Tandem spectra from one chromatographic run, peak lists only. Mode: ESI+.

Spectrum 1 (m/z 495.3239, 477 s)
311.2938/999 495.3242/930 89.0588/154 133.0841/151 312.2962/134 177.1122/128 313.2985/43 221.1380/41 134.0964/39 151.1465/36 87.0431/35 85.1016/28 312.2558/26 298.2830/25 95.0849/25 199.1273/24 265.1602/23 137.1248/22 267.2675/22 171.1412/21 178.1142/21 257.1400/21 311.7796/20

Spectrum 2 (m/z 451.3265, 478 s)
311.2940/999 133.0838/362 89.0590/285 312.3024/266 87.0419/103 177.1077/101 171.1362/81 98.9798/80 313.2923/79 227.2008/73 102.0682/71 311.2163/61 267.2712/60 309.1896/57 448.7921/56 200.1746/49 157.0855/48 363.2051/47 155.1006/44 82.0728/40 164.0986/40 397.2429/39 199.1270/37 124.1209/35 183.1780/35 267.2472/33 214.9279/32 393.2449/31

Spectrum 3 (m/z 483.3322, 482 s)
483.3266/999 311.2961/179 312.2926/95 233.1771/63 481.3104/61 201.0886/53 89.0595/51 177.1060/51 185.1318/51 123.0818/48 361.3019/48 480.3007/48 177.1263/46 363.3105/46 463.3968/40 481.3462/40 312.2594/38 208.0886/36

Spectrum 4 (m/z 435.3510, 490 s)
98.9834/999 116.9950/290 431.5152/62 311.2875/58 419.3801/58 197.0151/48 433.3939/48 151.1456/47 390.4417/47 281.0813/43 214.0012/40 214.9830/38 433.2913/38 230.9848/37 421.3542/37 109.0992/33 352.1852/33 83.0843/30 198.9875/30 267.1732/27

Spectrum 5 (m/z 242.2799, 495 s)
85.1000/999 184.8873/243 117.0639/224 143.0674/177

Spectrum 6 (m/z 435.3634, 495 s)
311.2946/999 98.9833/876 312.2997/209 116.9950/111 267.1720/70 417.3616/66 151.0995/47 167.0712/42 433.3052/39 363.2179/37 100.9850/34 202.0042/34 87.9462/30 314.2924/30 182.9769/26 219.2135/26 216.0019/24 432.3443/24 135.0817/22 311.2471/22 373.3040/22 418.3728/22 107.1367/21 238.0083/21 248.0118/21 263.0944/21 352.2063/21 81.0677/21

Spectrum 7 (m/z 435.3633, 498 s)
98.9833/999 311.2926/149 116.9915/55 433.2919/55 89.0596/29 433.3560/26 266.0773/25 165.0872/25 229.0028/22 413.1076/20

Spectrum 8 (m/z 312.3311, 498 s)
270.2793/999 187.1500/799 271.2726/714 293.2729/714 143.0536/685 83.0847/571 130.0755/571 223.0970/571 310.2929/571 207.1065/543

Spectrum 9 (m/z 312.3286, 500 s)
312.3247/999 310.3097/108 158.1463/74 234.1868/65 295.1734/52 171.1120/48

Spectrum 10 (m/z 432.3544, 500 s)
98.9830/999 167.0692/228 151.0758/222 432.3499/171 165.0865/157 197.0104/139 413.3342/121 221.1174/115 141.1071/103 291.3162/98 180.9840/92 194.9907/92 249.1524/89 147.1145/83 218.1217/77 188.0862/68 196.9753/68 239.1334/68 267.0874/68 136.0847/65 175.0751/65 232.9938/65 203.0932/62 312.2954/62 415.2505/62 193.0864/59 210.9877/59 266.0762/59

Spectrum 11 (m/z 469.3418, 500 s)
89.0577/999 80.0565/978 177.0963/888 93.0698/822 125.1280/822 349.3417/777 239.1486/689 332.1886/666 467.3751/666 466.5290/600 466.4872/578 97.0997/511 379.1199/511 207.2166/466 297.2615/466 467.2699/466 467.3125/444 243.1504/422 467.4886/422 467.1338/355 467.4546/355

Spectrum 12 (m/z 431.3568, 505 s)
431.3514/999 109.1010/857 167.0672/313 429.2812/290 151.0727/250 127.1110/236 191.1063/222 203.0997/142 347.2659/134 393.3757/125 429.3279/120 229.0038/114 98.9799/108 267.0813/100 164.0810/97 213.0016/97 283.2767/91 383.6698/91 207.0995/88 168.0741/85 177.0977/85 217.1213/85 411.3837/85 131.0842/83 169.1489/83 196.9716/83 227.1989/83 294.2442/80

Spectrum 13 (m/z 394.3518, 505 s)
145.1046/999 149.0199/626 387.6564/464 111.1050/293 109.1001/283 105.0659/262 268.1828/252 113.0609/242 160.1244/242 199.1156/242 228.1970/242 91.0196/232 135.1215/222 352.3999/212 363.2607/172 309.2518/162

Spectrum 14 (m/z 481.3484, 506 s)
481.3495/999 119.0836/110 461.3845/86 86.0964/66 198.2332/66 109.1086/62 139.1450/62 227.1967/58 442.3299/54 447.4383/50 317.3195/48 399.3000/48 254.2555/42 412.2249/42 99.0802/40 430.3442/40 435.3579/40 227.9303/38 255.2336/34 175.1275/32 352.0750/32

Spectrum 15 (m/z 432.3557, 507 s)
98.9827/999 167.0695/378 109.0996/240 432.3565/237 196.9789/110 180.0714/84 116.9928/82 151.0734/82 311.2941/77 179.0972/75 164.0834/73 193.0982/66 221.1136/64 145.0655/61 164.9860/55 173.0578/53 395.3464/53 312.2929/50 127.1056/48 123.0832/43 430.3679/43 230.0042/41 375.2952/41 79.0496/39 191.1000/39 207.0882/39 137.0577/37 147.1078/37

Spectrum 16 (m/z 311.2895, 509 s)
311.2939/999 280.8475/57 191.1795/55 155.1364/53 109.1033/50 309.3311/48 269.3056/37 181.1214/27

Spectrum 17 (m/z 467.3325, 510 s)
467.3379/999 465.2868/79 452.7886/62 133.0960/53 116.0665/48 289.2922/48 227.1986/46 225.0413/45 256.2701/41 465.2087/38 121.0959/36 137.1333/34 451.3379/33 345.3435/29

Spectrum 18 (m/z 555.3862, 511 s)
555.3862/999 86.0593/64 535.4552/52 552.4825/41 553.4092/29 536.4633/18 177.1109/17 160.1350/16 117.0906/14 87.0421/14 311.2923/12 133.0820/12 553.4824/11 221.1125/10 434.7560/10 117.0568/10 552.4153/10 283.1732/10 115.0764/10 428.3666/9 521.6650/9 134.0909/9 395.1553/8 481.4262/8 553.3628/8 87.0567/7 189.1461/7 396.4390/7

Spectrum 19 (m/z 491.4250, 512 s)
311.2942/999 312.2969/318 491.4266/158 89.0566/155 111.1163/144 133.0816/129 177.1152/94 187.0296/92 311.2546/87 489.3421/63 133.1035/61 424.3652/56 314.9212/54 281.2187/52 313.2981/52 383.3397/52 239.1516/49 101.0925/47 210.9139/43 85.0971/42 228.1960/42 196.1263/40 385.3739/40 475.3882/40 133.0361/38 384.3792/38 207.1041/36 205.0967/35

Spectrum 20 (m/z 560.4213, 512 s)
557.4404/999 558.4411/541 117.0889/350 175.1296/236 115.1107/162 233.1756/100 86.0593/74 311.2931/60 291.2198/54 102.0770/52 144.1005/52 558.3785/46 283.2630/45 313.2029/40 556.3979/38 407.2926/37 204.1516/32 135.0996/28 199.1308/28 297.7012/28 318.3246/28 253.1808/27 304.8081/26 323.2997/26 173.1439/25 191.8975/25 115.0761/24 381.3326/23

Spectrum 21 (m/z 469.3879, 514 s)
469.3862/999 467.3356/374 466.5388/41 467.5055/38 283.1694/27 349.1975/24 81.0650/21 177.1011/20 239.1004/20 213.1873/19 311.2915/18 112.1189/17 467.2202/17 273.1432/16 351.3299/15 422.3392/15 453.3615/15 239.1525/14 265.2748/14

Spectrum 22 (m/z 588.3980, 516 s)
227.1987/999 585.4346/617 588.3896/609 586.4229/338 175.1312/270 144.1044/207 558.0156/190 586.0645/150 109.1010/142 133.0838/124 135.1147/116 183.1736/116 117.0903/111 407.3629/111 585.9073/102 199.1628/96 573.2839/96 87.0472/87 240.2700/85 173.1493/83 475.9799/83 586.5349/76 177.1153/74 115.0770/72 117.0510/72 188.9892/72 255.2169/72 367.2535/72

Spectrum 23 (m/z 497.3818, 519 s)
497.3799/999 98.9845/396 494.5554/183 111.1135/129 317.3238/104 437.3804/99 261.1717/79 87.0432/77 110.1092/70 495.3060/66 228.9785/63 390.4181/59 438.4086/59 263.2689/56 236.2333/52 435.3553/52 494.4651/52 391.3092/50 453.3221/50 143.0866/47 107.0777/45 138.0087/43 495.5579/41 476.0349/38 495.4554/38 395.2058/36

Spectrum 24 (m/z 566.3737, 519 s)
566.3735/999 227.1971/886 282.2792/471 228.2070/251 563.9131/249 310.3094/244 247.2382/234 265.2516/220 157.1205/150 133.0856/147 89.0578/135 327.3367/126 283.2640/121 284.2773/121 291.2137/118 311.2967/118 563.3663/106 108.0874/99 139.1093/97 310.3412/97 266.2520/94 191.1775/80 166.1280/75 310.0329/75 563.4065/75 213.1904/72 268.2010/72 199.1674/70

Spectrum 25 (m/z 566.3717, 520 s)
566.3721/999 227.2004/914 265.2497/329 310.3118/272 117.0990/147 228.2036/147 283.2651/142 177.1126/140 563.8992/131 282.2797/120 175.1307/114 564.3950/112 109.0985/105 115.1067/105 276.2058/88 85.0995/81 310.7553/79 407.3044/77 464.2857/77 185.1547/75 300.3131/75 139.1108/72 173.1568/72 229.1420/72 312.0400/70 199.1678/64 305.1339/64 529.4867/64

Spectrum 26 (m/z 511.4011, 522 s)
511.3954/999 508.5490/461 509.5467/159 227.2012/81 256.2622/62 508.5001/42 135.0779/41 506.9024/36 284.2612/34 509.3893/30 256.1988/28 339.3017/27 137.0578/26 255.2518/26 441.8045/26 87.0416/24 355.3776/23 87.0141/22 142.0265/21 171.0258/20 508.2888/20 298.0682/19 481.3467/17

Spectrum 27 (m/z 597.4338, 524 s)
597.4337/999 117.0907/8

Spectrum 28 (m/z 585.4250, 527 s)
585.4304/999 86.0587/177 175.1353/134 558.0142/101 583.4482/95 173.1652/89 211.1448/76 582.4504/75 582.8611/75 137.1351/73 582.3526/73 117.0947/71 393.9597/71 268.8556/67 121.0174/63 81.0754/61 227.1980/61 242.7645/61 261.2081/61 277.1848/61 81.0281/60 85.0989/60 177.1148/60 235.1504/60 316.9374/60 405.3914/60 407.3007/60 133.0975/58

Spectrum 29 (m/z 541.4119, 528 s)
541.4092/999 538.5417/115 283.2803/92 87.0418/88 538.2030/75 132.8401/73 300.3077/73 134.0945/71 467.8162/67 538.4504/63 127.1453/61 191.1250/61 160.1184/58 496.3357/58 256.2677/56 109.1000/54 386.3921/54 88.0493/52 209.1477/50 239.2565/50 289.1234/50 133.0836/48 175.1476/48 198.1318/48 151.1486/46 289.1856/46 311.2865/44 115.0737/42

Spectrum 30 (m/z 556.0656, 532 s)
553.4088/999 554.4139/497 117.0898/130 175.1317/104 124.0838/45 389.2466/42 215.1459/40 118.0953/32 554.2766/32 226.1560/29 265.2612/28 382.3494/28 554.3550/28 384.7365/27 201.8000/26 186.1209/26 553.2769/26 81.0293/23 532.3182/23 177.1206/22 205.1854/22 536.5654/22 553.8065/22 166.1260/21 171.1366/21 318.3219/21 87.0423/20 179.9682/20

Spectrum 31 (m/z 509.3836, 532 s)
509.3783/999 256.2657/186 89.0565/167 312.2985/149 227.2009/137 117.1078/109 204.0867/109 233.1721/109 257.2780/102 115.0767/99 295.1320/99 139.9258/93 284.2974/78 121.1020/74 177.1055/74 109.1012/71 436.1136/68 466.3813/65 161.1333/62 419.2336/62 311.2945/59 401.1357/56 422.3582/56 326.3410/53 417.8750/53 471.0692/53

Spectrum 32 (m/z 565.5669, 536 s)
565.5606/999 282.2811/555 310.3095/526 283.2826/244 281.2970/150 265.2522/117 311.3095/112 299.3074/95 195.1700/94 309.3342/91 215.1659/88 327.3340/88 215.1329/83 563.3782/77 283.2435/76 81.0319/73 300.3156/68 149.1361/56 228.8172/54 550.1976/51 438.7955/49 284.2561/48 302.2108/48 445.2632/48 98.9787/46 562.4111/46 81.0667/45 233.1389/45

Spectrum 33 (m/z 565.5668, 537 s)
565.5720/999 310.3093/636 282.2773/469 283.2788/324 309.3267/189 311.3117/180 299.3059/175 117.0885/112 281.2928/111 327.3318/104 328.3340/81 244.1670/75 563.3752/66 310.2722/35 525.3631/35 547.5338/33 231.1054/31 265.2452/31 115.0712/30 437.9709/30 149.1386/29 227.1365/29 101.0587/27 141.1620/27 322.7065/27 447.2900/27 516.8361/27 227.1989/25

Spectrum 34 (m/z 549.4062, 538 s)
117.0893/999 175.1337/547 115.0744/226 549.4056/223 233.1738/218 135.0997/120 176.1398/109 291.2198/106 118.1105/94 547.3455/94 173.1385/92 222.1400/92 184.9268/86 547.3084/86 99.0797/83 146.1156/80 311.2887/74 407.2953/74 331.9542/72 353.3398/69 510.4053/69 546.4998/69 205.1558/66 243.9377/66 367.1957/66 87.0398/63 508.5494/63 529.4714/63

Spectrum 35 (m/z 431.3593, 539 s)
98.9831/999 167.0689/372 429.2816/74 137.0585/73 151.0744/67 189.0943/58 116.9940/57 194.0820/55 329.2965/51 182.8750/50 429.3575/47 133.1000/46 205.1276/46 137.1231/44 165.0889/44 168.0779/44 429.3173/43 193.0902/42 189.1115/40 291.2790/40 283.2614/39 177.1569/36 207.0972/36 235.1419/35 85.0294/32 191.1085/32 149.1334/31 233.1934/31

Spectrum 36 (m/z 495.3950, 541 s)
98.9833/999 435.3552/183 437.3651/146 87.0435/127 267.1695/121 495.4004/93 181.0573/82 110.1078/73 465.3776/70 133.0878/68 84.0886/65 359.3684/65 478.4503/65 451.1686/59 475.4334/59 287.2554/56 413.9867/53 493.2236/51 453.3176/48 455.2393/45

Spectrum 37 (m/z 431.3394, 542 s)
98.9831/999 167.0696/194 116.9921/99 429.2734/60 219.1335/47 181.0850/40 207.0957/39 429.3060/39 179.1113/38 221.1208/37 120.0881/34 217.1178/33 343.1647/31 189.0897/30 209.1185/30 179.0672/29 149.0167/28 190.0914/28 99.1127/27 119.0905/27 429.3862/27 80.9709/26 137.1360/26 166.0956/26 385.3570/26 220.1474/25 403.3442/23 165.0873/22

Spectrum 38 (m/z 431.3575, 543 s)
98.9829/999 431.3520/612 167.0740/145 429.3195/131 85.0999/101 116.9951/72 113.1344/62 147.0888/62 151.0746/62 127.1164/59 165.0863/59 179.1064/53 189.1031/50 429.2667/50 416.2313/47 207.1164/46 375.2778/46 179.0709/45 89.0603/42 97.0981/42 149.0913/42 138.0636/40 181.0906/40 221.1201/40 249.1518/40 414.3459/40 165.0542/39 137.0577/37

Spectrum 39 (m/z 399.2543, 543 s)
299.1598/999 199.0710/581 243.0925/175 397.3436/93 101.0960/79 180.1094/74 230.1984/72 295.1806/65 201.0637/60 225.0756/60 355.2220/60 380.3127/60 83.0860/53 170.8699/53 299.2409/50 379.3265/45 397.3811/43 301.2796/38

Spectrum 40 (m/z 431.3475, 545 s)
98.9834/999 431.3521/415 167.0674/119 429.2821/81 429.3686/75 116.9926/64 165.0883/57 221.1118/55 189.0860/50 97.1017/49 175.1142/44 413.3433/41 267.1757/33 151.0740/31 159.0775/30 203.1105/27 207.1044/25 85.0998/24 123.0779/24 204.1091/24 219.1417/24 234.1584/24 109.0617/23 213.1256/22 111.1166/22 113.1228/22 163.1117/21

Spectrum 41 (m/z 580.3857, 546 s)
580.3867/999 324.2838/283 310.3119/259 255.2306/248 227.1990/227 233.1705/203 117.0900/177 577.8943/144 141.8267/130 566.7148/130 237.1646/127 186.1265/124 341.3116/106 115.0804/103 125.9383/103 175.1292/103 515.4229/97 577.4037/97 141.1283/94 228.8219/91 353.3351/91 121.1006/88 279.1853/88 327.2031/88 536.2931/88 83.0842/85 320.2087/85 577.3720/85

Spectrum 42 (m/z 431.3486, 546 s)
98.9831/999 431.3538/444 167.0685/175 165.0902/111 207.0955/75 429.3646/69 151.0753/56 263.1567/51 165.0544/48 168.0740/47 217.1231/46 188.0821/45 97.1036/39 429.2906/39 197.0142/36 221.1099/36 137.1321/35 159.0800/32 161.0996/31 177.0942/31 187.1459/31 243.1774/31 164.0869/30 99.0366/29 119.0826/28 123.1148/28 205.1193/28 218.1217/28

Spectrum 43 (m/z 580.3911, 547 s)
580.3914/999 255.2272/279 227.1989/273 296.2590/234 166.1281/203 282.2776/194 117.0912/180 175.1336/152 310.3076/138 578.4208/132 81.0277/124 247.8268/124 157.1033/118 323.3048/118 186.1036/115 577.9115/115 447.2961/113 283.2872/101 195.1091/98 311.2104/98 87.0458/96 441.4066/96 574.9100/96 543.3868/93 192.1069/90 342.2299/90 554.8660/90 538.8365/87

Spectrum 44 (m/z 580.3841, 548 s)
580.3878/999 255.2312/229 117.0893/217 123.1131/217 99.0808/202 227.1929/196 244.1655/196 310.3080/175 282.2745/171 233.1778/150 324.2872/150 283.2640/141 323.1539/138 505.3433/129 89.0522/117 111.1142/117 578.4052/114 204.1537/99 87.0433/96 142.1211/96 427.3982/93 166.1252/90 453.3369/90 577.4686/87 97.1016/84 185.1874/84 221.1231/84 407.2919/84

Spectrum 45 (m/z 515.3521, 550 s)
515.3537/999 512.5063/149 256.2611/131 283.2674/116 227.1805/110 205.1071/97 255.2420/97 513.5113/94 267.2246/82 471.2634/76 165.0794/73 231.1737/73 84.0795/70 147.0605/70 255.2178/67 456.3273/61 91.0548/58 490.3519/58 513.3482/58 219.0957/52 227.2096/52 472.3861/52 513.3879/52

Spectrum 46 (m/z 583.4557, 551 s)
581.4396/999 583.4507/372 558.0168/56 233.1743/51 111.1201/49 186.1171/49 224.1573/47 218.1143/45 580.5508/43 175.1358/40 188.9050/39 350.7191/39 284.2725/38 317.1408/35 579.5200/35 282.2746/34 525.2849/34 540.4066/34 127.1065/32 400.1025/32 81.0300/31 117.0906/31 319.9302/31 580.9066/31 109.0999/30 150.0566/30 273.9164/30 579.4917/30

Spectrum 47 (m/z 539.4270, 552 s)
539.4275/999 282.2772/865 537.5349/342 283.2869/303 536.3722/134 299.3036/128 537.2542/113 537.3619/111 145.0862/106 255.2300/104 253.2301/100 521.5393/89 87.0355/67 207.1420/65 492.2560/65 284.2928/63 178.0909/59 202.1661/56 182.8996/52 225.0403/52 488.4502/52 177.1159/50 294.2784/50 400.8595/50 226.0399/48 270.2744/48 536.4321/48 97.1027/46

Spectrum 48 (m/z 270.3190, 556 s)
270.3162/999 233.1873/67 243.2428/65 235.2000/51

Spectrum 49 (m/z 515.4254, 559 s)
227.1985/999 283.2591/159 197.0123/112 228.1918/88 449.7767/76 480.4207/73 84.0795/71 512.5185/68 513.3409/68 482.1279/65 512.4519/65 257.2581/62 254.1664/56 363.1532/56 172.0867/50 200.7621/50 512.2411/47 513.3215/47

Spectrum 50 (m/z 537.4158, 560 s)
537.4163/999 282.2771/430 299.3070/109 198.9053/51 522.4821/49 283.2655/44 87.0461/42 535.5608/40 195.0445/37 300.0625/37 300.3092/33 109.0984/31 223.0605/31 402.3424/30 135.1148/28 355.0704/28 481.3340/28 102.1238/27 127.1126/27 174.9747/27 292.2077/27 189.0964/26 535.3126/26 117.0904/25 480.4075/25 534.4713/25 137.1348/24 229.2055/24

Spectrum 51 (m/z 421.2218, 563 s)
321.1390/999 146.9791/933 419.2671/688 151.0695/540 334.0707/393 203.0439/360 221.0520/327 203.0205/278 378.3318/262

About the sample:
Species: Homo sapiens
Mass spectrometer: maXis impact HD
Preparation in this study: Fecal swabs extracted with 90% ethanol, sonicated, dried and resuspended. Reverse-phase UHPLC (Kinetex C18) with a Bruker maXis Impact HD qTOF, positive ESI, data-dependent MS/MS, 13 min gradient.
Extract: 90% ethanol-water
Method: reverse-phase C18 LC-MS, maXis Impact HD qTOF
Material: stool (fecal swab)
Dataset: American Gut Phase 1 - Metabolomics
Tags: human, stool, fecal, metabolome
Accession: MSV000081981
